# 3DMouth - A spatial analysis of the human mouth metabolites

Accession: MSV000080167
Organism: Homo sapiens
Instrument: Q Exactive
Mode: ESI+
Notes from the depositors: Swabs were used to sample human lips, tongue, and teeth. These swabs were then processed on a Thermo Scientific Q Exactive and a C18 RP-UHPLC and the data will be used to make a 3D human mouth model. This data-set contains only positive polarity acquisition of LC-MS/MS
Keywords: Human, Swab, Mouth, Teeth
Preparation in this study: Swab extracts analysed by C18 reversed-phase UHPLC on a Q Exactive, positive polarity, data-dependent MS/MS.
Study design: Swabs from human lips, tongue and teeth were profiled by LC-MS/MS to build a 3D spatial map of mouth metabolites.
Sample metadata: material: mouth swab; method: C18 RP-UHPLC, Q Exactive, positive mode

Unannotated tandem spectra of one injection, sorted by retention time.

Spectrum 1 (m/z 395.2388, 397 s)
395.239 : 100% / 349.234 : 39% / 303.233 : 13% / 91.055 : 9% / 350.242 : 6% / 297.068 : 5% / 327.233 : 4% / 253.077 : 4% / 271.090 : 4% / 264.835 : 3%

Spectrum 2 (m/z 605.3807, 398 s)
327.229 : 100% / 328.232 : 26% / 301.140 : 11% / 155.070 : 4% / 327.174 : 3%

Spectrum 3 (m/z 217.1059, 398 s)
217.106 : 100% / 155.070 : 82% / 173.081 : 56% / 111.044 : 40% / 83.050 : 15% / 129.055 : 14% / 101.060 : 11% / 156.074 : 9% / 89.061 : 7% / 174.087 : 5%

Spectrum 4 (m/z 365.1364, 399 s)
365.136 : 100% / 88.076 : 32% / 325.212 : 19% / 303.232 : 17% / 298.072 : 4% / 272.093 : 4% / 297.069 : 4% / 257.230 : 3% / 343.163 : 3% / 90.978 : 2%

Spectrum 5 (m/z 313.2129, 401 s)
313.213 : 100% / 91.055 : 79% / 149.023 : 35% / 92.058 : 7% / 149.060 : 5% / 150.029 : 3% / 297.190 : 2% / 95.087 : 2%

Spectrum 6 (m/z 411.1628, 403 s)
411.162 : 100% / 301.145 : 5% / 395.261 : 1% / 407.893 : 1% / 145.170 : 1% / 302.851 : 1% / 96.866 : 1%

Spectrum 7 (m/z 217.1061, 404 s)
217.106 : 100% / 155.070 : 82% / 173.081 : 66% / 111.044 : 39% / 129.055 : 15% / 83.050 : 12% / 101.060 : 12% / 174.085 : 11% / 89.060 : 8% / 156.074 : 8%

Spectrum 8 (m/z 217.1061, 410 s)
217.106 : 100% / 155.070 : 74% / 173.081 : 59% / 111.044 : 41% / 129.056 : 15% / 83.050 : 11% / 101.060 : 9% / 156.073 : 8% / 199.099 : 7% / 174.086 : 6%

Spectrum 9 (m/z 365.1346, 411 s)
365.136 : 100% / 325.213 : 35% / 341.258 : 13% / 303.235 : 12% / 342.261 : 10% / 359.268 : 6% / 323.253 : 5% / 360.271 : 3% / 285.222 : 3% / 88.077 : 3%

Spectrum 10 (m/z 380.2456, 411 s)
339.221 : 100% / 357.231 : 58% / 321.210 : 32% / 340.224 : 25% / 80.948 : 23% / 358.234 : 14% / 375.241 : 7% / 345.244 : 7% / 322.219 : 6% / 339.184 : 4%

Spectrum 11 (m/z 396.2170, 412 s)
337.182 : 100% / 355.192 : 89% / 335.166 : 41% / 338.187 : 31% / 356.196 : 26% / 189.005 : 23% / 215.060 : 14% / 299.120 : 14% / 353.184 : 14% / 203.023 : 13%

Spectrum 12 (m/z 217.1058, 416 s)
217.106 : 100% / 155.070 : 85% / 173.081 : 54% / 111.044 : 36% / 129.055 : 14% / 83.050 : 14% / 101.060 : 8% / 156.076 : 7% / 199.099 : 7% / 89.061 : 6%

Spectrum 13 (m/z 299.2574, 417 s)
97.102 : 100% / 95.086 : 100% / 83.086 : 93% / 109.101 : 81% / 81.070 : 71% / 299.257 : 65% / 133.101 : 61% / 173.132 : 56% / 111.117 : 52% / 99.081 : 44%

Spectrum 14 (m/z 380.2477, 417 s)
339.220 : 100% / 357.231 : 56% / 321.210 : 35% / 80.948 : 19% / 340.224 : 18% / 358.241 : 12% / 322.218 : 9% / 311.194 : 9% / 345.240 : 4% / 89.061 : 4%

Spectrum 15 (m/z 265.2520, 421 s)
265.252 : 100% / 95.086 : 62% / 83.086 : 51% / 247.242 : 47% / 109.101 : 46% / 97.102 : 40% / 81.070 : 40% / 135.117 : 34% / 121.101 : 32% / 149.132 : 28%

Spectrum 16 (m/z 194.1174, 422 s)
194.121 : 100% / 135.046 : 47% / 136.049 : 4% / 89.061 : 4% / 107.051 : 4% / 131.976 : 2% / 113.965 : 2% / 81.071 : 2% / 95.087 : 2% / 133.088 : 2%

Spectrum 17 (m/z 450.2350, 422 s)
155.070 : 100% / 433.206 : 94% / 434.211 : 35% / 173.081 : 29% / 217.107 : 26% / 111.045 : 14% / 389.187 : 12% / 156.074 : 8% / 433.151 : 6% / 89.061 : 4%

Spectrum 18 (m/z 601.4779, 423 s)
327.229 : 100% / 297.239 : 93% / 328.232 : 28% / 298.243 : 20% / 327.193 : 5% / 313.221 : 3% / 551.805 : 3% / 216.929 : 3%

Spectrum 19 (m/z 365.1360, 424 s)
365.136 : 100% / 325.218 : 22% / 219.119 : 13% / 149.025 : 8% / 303.234 : 6% / 323.202 : 4% / 305.251 : 4% / 343.878 : 4% / 112.934 : 3% / 233.156 : 3%

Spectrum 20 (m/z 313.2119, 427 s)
313.213 : 100% / 91.055 : 31% / 149.023 : 14% / 149.060 : 10% / 308.905 : 4% / 95.087 : 4% / 92.059 : 2% / 269.193 : 2% / 286.111 : 2% / 268.099 : 1%

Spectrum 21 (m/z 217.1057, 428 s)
217.106 : 100% / 155.070 : 80% / 173.081 : 51% / 111.044 : 42% / 129.055 : 17% / 101.060 : 11% / 156.073 : 10% / 83.050 : 10% / 89.061 : 7% / 199.099 : 5%

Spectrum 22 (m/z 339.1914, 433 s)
339.192 : 100% / 95.087 : 6% / 109.102 : 5% / 83.087 : 5% / 298.278 : 4% / 80.949 : 4% / 257.229 : 4% / 81.071 : 3% / 180.807 : 3% / 223.150 : 3%

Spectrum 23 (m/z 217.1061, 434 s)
217.106 : 100% / 155.070 : 79% / 173.081 : 62% / 111.044 : 39% / 129.055 : 19% / 101.060 : 11% / 83.050 : 11% / 156.075 : 8% / 127.077 : 7% / 174.087 : 6%

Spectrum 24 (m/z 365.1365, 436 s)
365.135 : 100% / 325.213 : 75% / 303.235 : 5% / 87.046 : 4% / 249.870 : 4% / 102.902 : 3% / 113.853 : 3%

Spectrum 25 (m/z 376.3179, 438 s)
376.318 : 100% / 355.217 : 19% / 337.210 : 12% / 89.061 : 5% / 331.223 : 3% / 195.125 : 3% / 277.242 : 3% / 85.066 : 3%

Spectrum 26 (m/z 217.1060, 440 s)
217.106 : 100% / 155.070 : 72% / 173.081 : 51% / 111.044 : 34% / 129.055 : 14% / 83.050 : 11% / 156.073 : 9% / 101.060 : 8% / 174.087 : 7% / 199.099 : 6%

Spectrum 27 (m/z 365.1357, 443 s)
365.136 : 100% / 325.214 : 46% / 243.103 : 5% / 261.188 : 4% / 274.239 : 4% / 179.921 : 4% / 118.097 : 3% / 116.973 : 3%

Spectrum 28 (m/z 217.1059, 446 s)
217.106 : 100% / 155.070 : 75% / 173.081 : 51% / 111.044 : 36% / 129.055 : 15% / 83.050 : 11% / 101.060 : 10% / 89.060 : 8% / 174.086 : 8% / 156.075 : 6%

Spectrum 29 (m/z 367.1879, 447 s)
327.229 : 100% / 321.157 : 36% / 303.151 : 35% / 189.006 : 24% / 174.992 : 24% / 173.011 : 22% / 339.168 : 19% / 177.005 : 17% / 116.972 : 15% / 328.232 : 12%

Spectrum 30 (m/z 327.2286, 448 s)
327.229 : 100% / 282.283 : 1% / 287.242 : 1% / 95.087 : 1%

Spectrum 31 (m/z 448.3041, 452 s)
433.206 : 100% / 155.070 : 97% / 201.127 : 81% / 375.216 : 53% / 319.154 : 45% / 145.065 : 30% / 217.107 : 24% / 173.081 : 24% / 301.144 : 18% / 273.148 : 18%

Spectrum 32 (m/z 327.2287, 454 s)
327.229 : 100% / 287.237 : 2% / 83.087 : 1% / 95.087 : 1% / 109.102 : 1% / 97.103 : 1% / 81.071 : 1% / 121.102 : 1%

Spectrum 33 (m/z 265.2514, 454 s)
265.252 : 100% / 95.086 : 67% / 81.070 : 50% / 97.102 : 43% / 247.242 : 42% / 83.086 : 41% / 109.102 : 41% / 135.117 : 33% / 121.101 : 30% / 220.906 : 26%

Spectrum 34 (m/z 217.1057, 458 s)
217.105 : 100% / 155.070 : 81% / 173.081 : 65% / 111.044 : 45% / 129.055 : 17% / 83.050 : 13% / 89.060 : 11% / 101.060 : 10% / 156.074 : 10% / 80.949 : 7%

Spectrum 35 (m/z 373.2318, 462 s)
327.227 : 100% / 90.977 : 66% / 328.229 : 23% / 327.191 : 5% / 201.129 : 3% / 329.247 : 3% / 95.087 : 2% / 107.086 : 2% / 83.086 : 2%

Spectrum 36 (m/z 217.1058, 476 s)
217.105 : 100% / 155.070 : 77% / 173.081 : 52% / 111.044 : 37% / 129.055 : 15% / 83.050 : 13% / 101.061 : 7% / 156.075 : 7% / 89.061 : 6% / 199.099 : 6%

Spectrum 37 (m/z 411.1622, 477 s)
411.162 : 100% / 301.143 : 2%

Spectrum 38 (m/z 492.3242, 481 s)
363.172 : 100% / 307.110 : 46% / 419.234 : 41% / 251.047 : 31% / 364.174 : 24% / 475.305 : 16% / 308.118 : 11% / 420.245 : 10% / 476.305 : 3% / 123.026 : 2%

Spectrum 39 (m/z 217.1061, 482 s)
217.106 : 100% / 155.070 : 72% / 173.081 : 49% / 111.044 : 34% / 129.055 : 16% / 83.050 : 11% / 89.061 : 8% / 156.076 : 8% / 80.949 : 8% / 101.061 : 7%

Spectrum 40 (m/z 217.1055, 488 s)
217.105 : 100% / 155.070 : 79% / 173.081 : 49% / 111.044 : 34% / 129.055 : 17% / 83.050 : 11% / 101.060 : 10% / 156.076 : 10% / 89.061 : 7% / 174.086 : 6%

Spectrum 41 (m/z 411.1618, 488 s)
411.162 : 100% / 301.146 : 6% / 80.949 : 2% / 300.210 : 1% / 377.802 : 1% / 102.992 : 1%

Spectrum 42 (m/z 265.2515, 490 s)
95.086 : 100% / 81.070 : 78% / 109.102 : 71% / 83.087 : 69% / 247.242 : 57% / 97.102 : 56% / 98.985 : 55% / 121.101 : 48% / 135.117 : 41% / 123.117 : 39%

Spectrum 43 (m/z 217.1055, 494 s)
217.105 : 100% / 155.070 : 79% / 173.081 : 57% / 111.044 : 41% / 129.055 : 19% / 83.050 : 11% / 156.076 : 10% / 199.099 : 10% / 101.061 : 10% / 89.061 : 8%

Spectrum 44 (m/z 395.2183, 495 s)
331.177 : 100% / 349.194 : 87% / 189.006 : 82% / 174.992 : 72% / 173.011 : 51% / 177.005 : 51% / 158.995 : 34% / 367.199 : 32% / 333.173 : 31% / 116.972 : 31%

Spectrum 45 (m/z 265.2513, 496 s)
265.252 : 100% / 95.086 : 61% / 109.101 : 50% / 81.070 : 48% / 83.086 : 44% / 98.985 : 44% / 97.102 : 42% / 247.242 : 40% / 135.117 : 39% / 121.101 : 33%

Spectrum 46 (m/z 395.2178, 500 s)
331.177 : 100% / 349.194 : 76% / 189.006 : 71% / 174.990 : 61% / 173.011 : 41% / 177.005 : 37% / 367.199 : 33% / 351.184 : 30% / 116.972 : 30% / 111.081 : 28%

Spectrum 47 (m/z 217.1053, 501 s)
217.105 : 100% / 155.070 : 73% / 173.081 : 52% / 111.044 : 34% / 129.055 : 14% / 199.097 : 11% / 174.086 : 9% / 83.050 : 9% / 156.076 : 8% / 101.061 : 7%

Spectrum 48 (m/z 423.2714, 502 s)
423.272 : 100% / 377.265 : 51% / 284.819 : 20% / 89.061 : 9% / 189.007 : 7% / 378.273 : 6% / 365.201 : 6% / 410.116 : 5% / 191.175 : 5% / 273.207 : 5%

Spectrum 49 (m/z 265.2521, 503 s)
265.252 : 100% / 95.086 : 60% / 109.101 : 42% / 81.070 : 41% / 83.086 : 40% / 98.985 : 38% / 247.242 : 35% / 97.102 : 34% / 135.117 : 32% / 121.101 : 27%

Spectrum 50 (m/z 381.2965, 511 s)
381.296 : 100% / 336.898 : 14% / 308.904 : 9% / 109.102 : 7% / 184.891 : 7% / 123.118 : 6% / 80.949 : 5% / 348.429 : 5%

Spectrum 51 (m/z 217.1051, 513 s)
217.109 : 100% / 155.070 : 71% / 173.081 : 50% / 111.044 : 32% / 129.054 : 16% / 83.050 : 12% / 101.060 : 11% / 175.098 : 11% / 176.093 : 10% / 177.115 : 9%

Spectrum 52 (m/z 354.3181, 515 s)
95.016 : 100% / 308.900 : 80% / 93.037 : 67% / 117.073 : 55% / 131.089 : 50% / 79.022 : 46% / 331.302 : 41% / 313.292 : 29% / 75.027 : 23% / 309.901 : 20%

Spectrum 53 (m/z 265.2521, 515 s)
265.252 : 100% / 95.086 : 54% / 81.071 : 44% / 109.101 : 36% / 83.086 : 33% / 247.242 : 32% / 98.984 : 29% / 97.101 : 29% / 121.101 : 22% / 85.102 : 22%

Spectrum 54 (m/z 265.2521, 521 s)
265.252 : 100% / 95.086 : 66% / 109.101 : 54% / 81.071 : 50% / 97.102 : 47% / 83.086 : 46% / 98.985 : 42% / 247.242 : 39% / 135.117 : 34% / 121.101 : 34%

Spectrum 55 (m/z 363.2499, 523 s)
149.023 : 100% / 251.125 : 24% / 150.028 : 11% / 340.170 : 10% / 317.287 : 9% / 90.978 : 4% / 167.036 : 4% / 139.001 : 4% / 81.071 : 4% / 323.170 : 3%

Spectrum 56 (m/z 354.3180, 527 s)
95.016 : 100% / 308.899 : 53% / 117.073 : 52% / 331.302 : 50% / 93.037 : 50% / 131.089 : 49% / 79.022 : 39% / 313.292 : 30% / 75.027 : 18% / 332.305 : 15%

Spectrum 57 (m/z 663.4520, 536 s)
495.265 : 100% / 439.203 : 58% / 551.328 : 43% / 383.141 : 38% / 496.268 : 31% / 607.389 : 28% / 327.077 : 23% / 552.332 : 19% / 608.395 : 16% / 440.205 : 16%

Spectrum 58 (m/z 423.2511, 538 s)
359.209 : 100% / 189.006 : 72% / 377.220 : 72% / 174.990 : 63% / 173.011 : 48% / 177.008 : 39% / 361.205 : 30% / 341.199 : 30% / 203.024 : 28% / 360.212 : 25%

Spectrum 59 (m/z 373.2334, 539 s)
327.227 : 100% / 90.977 : 64% / 328.230 : 29% / 373.236 : 25% / 327.190 : 5%

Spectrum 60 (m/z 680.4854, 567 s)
495.265 : 100% / 439.203 : 61% / 607.390 : 51% / 551.328 : 50% / 496.268 : 33% / 663.454 : 33% / 383.140 : 31% / 608.392 : 22% / 552.329 : 21% / 440.215 : 19%
